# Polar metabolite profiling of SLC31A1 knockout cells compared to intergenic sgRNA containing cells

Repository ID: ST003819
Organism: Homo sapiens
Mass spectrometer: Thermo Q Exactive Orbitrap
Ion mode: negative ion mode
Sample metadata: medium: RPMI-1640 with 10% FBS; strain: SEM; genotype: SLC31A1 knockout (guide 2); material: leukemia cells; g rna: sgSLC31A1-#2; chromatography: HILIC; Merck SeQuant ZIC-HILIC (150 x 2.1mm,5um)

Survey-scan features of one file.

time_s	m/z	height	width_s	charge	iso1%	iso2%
540	338.078	4.7e7	13	-	-	-
540	353.070	2.4e6	14	1	11	-
541	373.045	3.1e6	9	1	15	4
544	87.009	2.7e6	12	-	-	-
545	168.012	1.5e6	13	-	-	-
548	307.048	1.6e6	30	-	-	-
550	115.004	2.6e6	5	-	-	-
551	94.981	1.1e7	13	-	-	-
554	128.035	1.5e6	6	-	-	-
555	115.004	8.1e6	9	1	5	-
559	145.062	1.4e7	9	1	6	1
559	94.981	1.3e7	8	-	-	-
559	101.024	1.7e6	8	1	5	-
561	128.035	3.3e6	20	-	-	-
562	217.035	3.9e6	12	1	9	-
565	124.007	1.4e7	12	1	2	4
565	101.024	1.8e6	14	-	-	-
568	131.046	1.7e6	9	-	-	-
570	133.014	1.8e6	35	-	-	-
571	323.062	4.5e6	13	1	13	3
573	188.057	5.0e6	9	1	8	-
577	94.981	1.1e7	39	-	-	-
581	277.056	2.8e6	42	1	12	2
582	182.010	3.0e6	22	1	9	-
582	106.996	2.6e6	50	-	-	-
582	247.046	2.0e6	36	1	11	-
582	229.976	1.6e6	14	1	10	5
589	96.969	3.1e6	6	-	-	-
589	214.049	2.0e6	10	1	5	7
590	315.081	1.6e6	12	1	11	-
591	146.046	8.6e7	9	1	6	1
591	128.035	2.2e7	10	1	5	1
591	182.059	3.7e6	13	1	5	-
591	152.060	2.2e6	9	-	-	-
591	244.059	2.0e6	13	1	6	-
591	102.056	1.8e6	9	-	-	-
591	409.099	1.8e6	38	1	19	-
593	174.041	3.2e7	9	1	7	1
593	130.051	2.0e6	9	1	5	-
600	137.041	2.0e6	10	-	-	-
